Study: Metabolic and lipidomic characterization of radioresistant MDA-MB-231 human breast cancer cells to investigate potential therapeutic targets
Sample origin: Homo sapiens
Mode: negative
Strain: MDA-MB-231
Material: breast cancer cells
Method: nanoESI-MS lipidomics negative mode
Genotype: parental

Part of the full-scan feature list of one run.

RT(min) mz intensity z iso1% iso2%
0.03 584.3 9.2e3 - - -
0.04 566.1 7.2e3 - - -
0.04 562.1 7.2e3 - - -
0.04 835.5 6.0e3 - - -
0.04 586.6 6.9e3 - - -
0.05 537.0 1.2e4 - - -
0.05 760.2 8.0e3 1 77 -
0.05 535.6 7.2e3 - - -
0.05 885.8 7.2e3 - - -
0.06 564.7 8.5e3 - - -
0.06 563.7 1.1e4 - - -
0.06 583.8 6.1e3 - - -
0.06 565.5 9.8e3 - - -
0.06 608.4 6.1e3 - - -
0.06 566.0 7.7e3 - - -
0.06 585.6 5.8e3 - - -
0.07 785.6 9.7e3 - - -
0.07 535.0 8.7e3 - - -
0.07 610.0 5.7e3 - - -
0.07 616.0 6.3e3 - - -
0.08 610.5 6.8e3 - - -
0.09 585.2 1.1e4 - - -
0.09 565.0 1.1e4 - - -
0.09 593.7 5.7e3 - - -
0.09 789.4 5.5e3 - - -
0.09 536.0 6.1e3 - - -
0.09 785.2 5.9e3 - - -
0.09 616.2 5.6e3 - - -
0.10 786.6 9.7e3 - - -
0.10 863.6 6.9e3 - - -
0.10 747.6 6.9e3 - - -
0.10 595.0 6.0e3 - - -
0.11 596.2 6.5e3 - - -
0.11 537.0 1.3e4 1 39 -
0.11 807.6 6.8e3 - - -
0.11 785.9 1.2e4 - - -
0.11 610.3 6.1e3 - - -
0.11 587.0 8.1e3 - - -
0.12 584.9 1.0e4 - - -
0.12 788.5 1.0e4 - - -
0.12 584.2 7.7e3 - - -
0.12 586.1 6.9e3 - - -
0.12 863.7 5.5e3 - - -
0.13 885.6 9.7e3 1 53 -
0.13 835.6 5.7e3 1 66 -
0.13 536.4 7.6e3 - - -
0.13 759.8 7.3e3 - - -
0.13 887.6 6.6e3 - - -
0.13 568.2 5.9e3 - - -
0.13 807.5 5.8e3 - - -
0.14 560.7 5.6e3 - - -
0.14 559.0 6.3e3 - - -
0.14 578.0 7.4e3 - - -
0.15 761.3 6.3e3 - - -
0.15 562.5 9.7e3 - - -
0.15 563.1 1.7e4 - - -
0.15 785.7 1.1e4 - - -
0.16 887.7 6.9e3 - - -
0.16 787.3 7.6e3 - - -
0.16 564.3 1.1e4 - - -
0.16 863.7 5.8e3 - - -
0.16 586.7 6.1e3 - - -
0.17 563.1 1.5e4 - - -
0.17 537.1 1.2e4 - - -
0.17 596.1 6.2e3 - - -
0.17 610.8 5.9e3 - - -
0.17 565.1 1.0e4 - - -
0.17 584.4 9.8e3 - - -
0.17 885.6 8.9e3 - - -
0.18 536.1 6.4e3 - - -
0.18 594.2 1.2e4 - - -
0.18 562.4 1.0e4 - - -
0.18 616.0 7.1e3 - - -
0.18 558.6 5.9e3 - - -
0.18 566.3 7.7e3 1 60 -
0.18 565.9 7.4e3 - - -
0.18 887.6 7.2e3 - - -
0.19 747.5 6.1e3 - - -
0.19 786.4 1.1e4 - - -
0.19 785.4 7.7e3 - - -
0.19 560.8 5.7e3 - - -
0.19 535.2 8.7e3 - - -
0.19 808.1 5.5e3 - - -
0.20 585.9 6.3e3 - - -
0.20 610.8 5.9e3 - - -
0.20 582.7 5.5e3 - - -
0.20 608.3 5.9e3 - - -
0.20 608.0 5.7e3 - - -
0.20 885.6 9.5e3 - - -
0.20 585.9 7.1e3 - - -
0.20 608.9 6.7e3 - - -
0.20 596.3 6.1e3 - - -
0.20 586.5 6.8e3 - - -
0.20 536.1 6.8e3 - - -
0.20 718.6 6.6e3 - - -
0.21 564.0 1.1e4 - - -
0.21 586.7 7.7e3 - - -
0.21 595.2 6.4e3 - - -
0.21 886.6 6.0e3 - - -
0.21 788.4 1.0e4 - - -
0.21 564.4 1.0e4 - - -
0.21 584.5 9.0e3 - - -
0.21 565.4 8.6e3 - - -
0.21 584.0 6.8e3 - - -
0.22 592.1 5.5e3 - - -
0.22 585.1 1.1e4 - - -
0.22 566.2 7.7e3 - - -
0.22 534.6 6.3e3 - - -
0.23 594.2 1.1e4 - - -
0.23 718.6 6.7e3 - - -
0.23 584.7 1.2e4 - - -
0.23 564.7 7.9e3 - - -
0.23 535.3 8.1e3 - - -
0.23 885.6 9.5e3 1 62 -
0.23 536.4 7.1e3 - - -
0.24 564.0 1.2e4 - - -
0.24 534.9 8.8e3 - - -
0.24 747.6 6.4e3 - - -
0.24 582.2 5.7e3 - - -
0.24 537.0 1.3e4 - - -
0.24 594.3 9.8e3 - - -
0.24 596.1 6.8e3 - - -
0.24 559.2 6.5e3 - - -
0.25 760.3 8.7e3 1 65 -
0.25 787.8 8.1e3 - - -
0.25 787.5 6.6e3 - - -
0.25 786.1 1.2e4 - - -
0.25 759.9 8.1e3 - - -
0.25 561.8 6.0e3 - - -
0.25 561.5 5.9e3 - - -
0.25 563.1 1.7e4 - - -
0.25 564.6 1.1e4 - - -
0.25 568.3 6.8e3 - - -
0.25 790.4 5.7e3 - - -
0.26 511.1 5.6e3 - - -
0.26 568.2 7.4e3 - - -
0.26 887.7 6.8e3 - - -
0.26 537.2 1.2e4 1 39 -
0.26 564.5 9.6e3 - - -
0.26 578.1 7.0e3 1 52 -
0.26 608.8 6.5e3 - - -
0.26 807.6 6.1e3 - - -
0.26 747.7 5.8e3 - - -
0.26 807.6 5.7e3 - - -
0.26 594.2 1.1e4 - - -
0.27 607.9 6.1e3 - - -
0.27 561.0 7.4e3 - - -
0.27 785.3 6.0e3 - - -
0.27 583.0 5.5e3 - - -
0.27 761.2 5.9e3 - - -
0.27 564.1 1.1e4 - - -
0.27 807.7 6.0e3 - - -
0.28 584.9 1.0e4 - - -
0.28 788.9 8.0e3 - - -
0.28 863.7 5.9e3 - - -
0.28 566.0 8.3e3 - - -
0.28 885.6 8.0e3 - - -
0.28 616.0 6.0e3 - - -
0.29 788.5 1.1e4 - - -
0.29 887.6 7.7e3 - - -
0.29 610.0 6.8e3 - - -
0.29 566.6 6.1e3 1 58 -
0.29 586.0 6.8e3 - - -
0.29 562.5 6.4e3 - - -
0.29 592.2 5.6e3 - - -
0.29 887.6 5.6e3 - - -
0.30 562.6 1.2e4 - - -
0.30 536.0 6.2e3 - - -
0.30 586.9 9.5e3 - - -
0.30 759.9 7.9e3 - - -
0.30 786.5 1.2e4 - - -
0.30 585.1 1.0e4 - - -
0.31 789.3 6.3e3 1 50 -
0.31 568.3 6.9e3 1 29 -
0.31 594.3 1.2e4 - - -
0.31 718.6 6.1e3 - - -
0.31 887.6 6.8e3 - - -
0.32 535.1 8.6e3 - - -
0.32 536.6 8.3e3 - - -
0.32 885.6 9.6e3 1 63 -
0.32 558.8 5.8e3 - - -
0.32 562.8 1.2e4 - - -
0.33 788.5 8.8e3 - - -
0.33 564.0 1.2e4 - - -
0.33 785.6 9.9e3 - - -
0.33 747.6 6.8e3 - - -
0.33 863.6 5.6e3 - - -
0.33 562.1 8.1e3 - - -
0.33 611.2 5.6e3 - - -
0.33 787.3 8.8e3 - - -
0.33 587.0 8.5e3 - - -
0.33 568.4 6.0e3 - - -
0.34 564.2 1.1e4 - - -
0.34 565.1 1.0e4 - - -
0.34 539.1 5.5e3 - - -
0.34 587.4 5.6e3 - - -
0.35 594.2 1.1e4 1 61 -
0.35 584.2 8.5e3 - - -
0.35 561.7 8.3e3 - - -
0.35 560.9 7.6e3 - - -
0.35 887.6 6.4e3 - - -
0.35 760.2 8.4e3 - - -
0.35 616.0 6.9e3 - - -
0.35 835.5 5.5e3 - - -
0.35 584.8 1.2e4 1 54 -
0.35 863.7 5.8e3 - - -
0.36 535.0 8.6e3 - - -
0.36 610.8 5.8e3 - - -
0.36 789.4 5.9e3 1 75 -
0.36 535.4 7.9e3 - - -
0.37 584.9 1.1e4 - - -
0.37 863.5 5.6e3 - - -
0.37 566.1 8.0e3 1 53 -
0.37 583.8 6.7e3 - - -
0.37 807.8 5.6e3 - - -
0.37 594.9 5.6e3 - - -
0.38 586.9 7.4e3 1 61 -
0.38 610.1 6.4e3 - - -
0.39 787.3 6.3e3 - - -
0.39 568.2 5.9e3 - - -
0.39 887.6 7.6e3 - - -
0.39 748.5 7.2e3 - - -
0.39 863.6 6.0e3 - - -
0.39 885.6 1.0e4 - - -
0.39 593.5 6.2e3 - - -
0.39 561.2 5.7e3 - - -
0.39 564.7 9.2e3 - - -
0.39 596.2 6.0e3 - - -
0.40 564.8 8.2e3 - - -
0.40 788.5 8.9e3 - - -
0.40 585.9 7.1e3 - - -
0.40 561.1 7.6e3 - - -
0.40 535.7 6.0e3 - - -
0.41 562.7 1.1e4 - - -
0.41 594.2 1.1e4 - - -
0.41 807.3 5.6e3 - - -
0.41 561.9 7.8e3 - - -
0.41 887.7 6.3e3 - - -
0.41 807.9 5.8e3 - - -
0.42 785.8 1.2e4 - - -
0.42 761.3 6.0e3 1 63 -
0.42 537.1 1.3e4 - - -
0.42 535.2 8.9e3 - - -
0.42 585.8 6.7e3 - - -
0.42 789.5 5.6e3 - - -
0.42 608.5 6.4e3 - - -
0.42 558.9 6.4e3 - - -
0.42 761.3 6.2e3 - - -
0.43 759.9 8.3e3 - - -
0.43 747.6 6.2e3 - - -
0.43 885.7 9.5e3 - - -
0.43 584.1 6.7e3 - - -
0.43 539.1 5.7e3 - - -
0.43 562.3 8.1e3 - - -
0.43 887.7 5.7e3 1 75 -
0.44 788.1 9.0e3 - - -
0.44 785.1 6.1e3 - - -
0.44 565.1 1.0e4 - - -
0.44 610.7 6.2e3 - - -
0.44 596.2 6.1e3 - - -
0.45 568.2 6.7e3 - - -
0.45 787.9 7.1e3 - - -
0.45 863.6 6.5e3 - - -
0.45 786.4 1.2e4 - - -
0.45 760.4 8.7e3 - - -
0.45 563.5 1.2e4 - - -
0.45 566.2 8.0e3 - - -
0.45 584.2 8.0e3 - - -
0.46 788.5 1.1e4 - - -
0.46 616.0 6.6e3 - - -
0.46 578.1 6.4e3 - - -
0.46 747.6 5.6e3 - - -
0.46 564.9 1.1e4 - - -
0.46 568.3 7.1e3 - - -
0.46 578.1 6.4e3 - - -
0.46 562.2 1.1e4 - - -
0.47 584.9 1.3e4 - - -
0.47 761.1 6.9e3 1 45 -
0.47 536.7 9.9e3 - - -
0.47 561.5 7.8e3 - - -
0.48 608.7 6.0e3 - - -
0.48 786.1 1.2e4 - - -
0.48 584.4 8.5e3 - - -
0.48 563.0 1.9e4 - - -
0.49 594.2 1.2e4 - - -
0.49 885.6 9.9e3 - - -
0.49 587.0 7.5e3 1 58 -
0.49 562.4 7.9e3 - - -
0.49 608.2 6.5e3 - - -
0.50 760.2 8.3e3 1 67 -
0.50 787.5 7.2e3 - - -
0.50 835.6 5.9e3 - - -
0.50 559.0 6.7e3 - - -
0.50 563.9 9.2e3 - - -
0.50 583.0 5.8e3 - - -
0.51 534.7 6.9e3 - - -
0.51 596.2 6.7e3 1 55 -
0.51 887.6 6.6e3 - - -
0.51 559.2 6.0e3 - - -
0.51 886.6 6.0e3 - - -
0.51 807.7 5.8e3 - - -
0.51 761.4 5.7e3 - - -
0.51 789.4 6.4e3 - - -
0.52 565.1 1.1e4 - - -
0.52 747.6 6.1e3 - - -
0.52 863.7 5.8e3 - - -
0.52 759.6 5.8e3 - - -
0.53 537.2 1.2e4 - - -
0.53 595.4 6.5e3 - - -
0.53 887.6 6.1e3 1 53 -
0.54 584.9 1.4e4 - - -
0.54 562.6 1.1e4 - - -
0.54 885.4 6.7e3 1 49 -
0.54 786.1 1.1e4 - - -
0.54 790.4 5.5e3 1 44 -
0.54 807.8 5.8e3 - - -
0.54 566.1 7.8e3 - - -
0.55 788.5 1.1e4 - - -
0.55 594.1 1.0e4 - - -
0.55 584.1 7.5e3 - - -
0.55 586.6 6.6e3 - - -
0.55 561.1 6.5e3 - - -
0.55 535.0 9.9e3 - - -
0.55 787.9 8.3e3 - - -
0.56 885.7 7.7e3 - - -
0.56 718.6 6.3e3 - - -
0.56 785.8 1.1e4 - - -
0.56 585.9 7.3e3 - - -
0.56 610.4 7.2e3 - - -
0.56 535.9 6.2e3 - - -
0.56 558.8 6.2e3 - - -
0.57 785.3 5.9e3 - - -
0.57 564.6 8.8e3 - - -
0.57 565.5 8.3e3 - - -
0.57 587.0 8.1e3 - - -
0.57 564.1 1.2e4 - - -
0.57 566.2 7.6e3 - - -
0.57 760.7 6.8e3 - - -
0.57 595.2 6.4e3 - - -
0.57 535.3 7.9e3 - - -
0.58 564.8 8.8e3 - - -
0.58 747.6 5.7e3 - - -
0.58 578.1 6.1e3 - - -
0.58 536.1 7.5e3 - - -
0.58 559.0 5.8e3 - - -
0.59 786.8 1.0e4 - - -
0.59 885.7 8.1e3 - - -
0.59 887.6 6.8e3 - - -
0.59 748.6 5.5e3 - - -
0.59 584.7 1.2e4 - - -
0.59 863.6 6.1e3 1 67 -
0.60 562.6 9.1e3 - - -
0.60 786.2 1.3e4 - - -
0.60 563.4 1.2e4 - - -
0.60 747.6 6.9e3 1 65 -
0.60 566.4 6.3e3 - - -
0.61 561.0 7.5e3 - - -
0.61 818.4 6.1e3 - - -
0.61 885.6 9.8e3 - - -
0.61 535.2 9.1e3 - - -
0.61 594.2 1.2e4 - - -
0.61 608.6 6.1e3 - - -
0.61 887.6 6.7e3 1 53 -
0.62 787.9 9.6e3 - - -
0.62 835.6 7.1e3 - - -
0.62 785.3 6.5e3 - - -
0.62 611.0 5.7e3 - - -
0.62 608.4 5.9e3 - - -
0.62 534.3 5.6e3 - - -
0.62 539.1 6.1e3 - - -
0.63 788.5 1.2e4 - - -
0.63 559.0 6.1e3 - - -
0.63 595.2 6.1e3 - - -
0.63 536.3 8.4e3 - - -
0.63 760.6 7.4e3 - - -
0.63 886.6 6.1e3 - - -
0.64 563.0 1.6e4 1 46 -
0.64 610.2 6.5e3 - - -
0.64 563.2 1.4e4 - - -
0.64 534.6 6.4e3 - - -
0.64 887.6 6.6e3 1 59 -
0.64 596.2 6.4e3 - - -
0.64 562.1 6.9e3 - - -
0.64 536.1 5.5e3 - - -
0.65 584.3 7.6e3 - - -
0.65 535.5 7.0e3 - - -
0.65 807.8 6.0e3 - - -
0.65 587.2 7.2e3 - - -
0.65 561.2 7.1e3 - - -
0.66 584.2 8.7e3 - - -
0.66 616.1 6.1e3 - - -
0.66 578.2 6.9e3 - - -
0.66 582.5 6.5e3 - - -
0.66 592.1 5.6e3 - - -
0.67 562.2 7.8e3 - - -
0.67 786.2 1.2e4 - - -
0.67 760.3 9.0e3 - - -
0.67 887.7 6.6e3 - - -
0.67 886.6 5.5e3 - - -
0.67 788.3 9.6e3 - - -
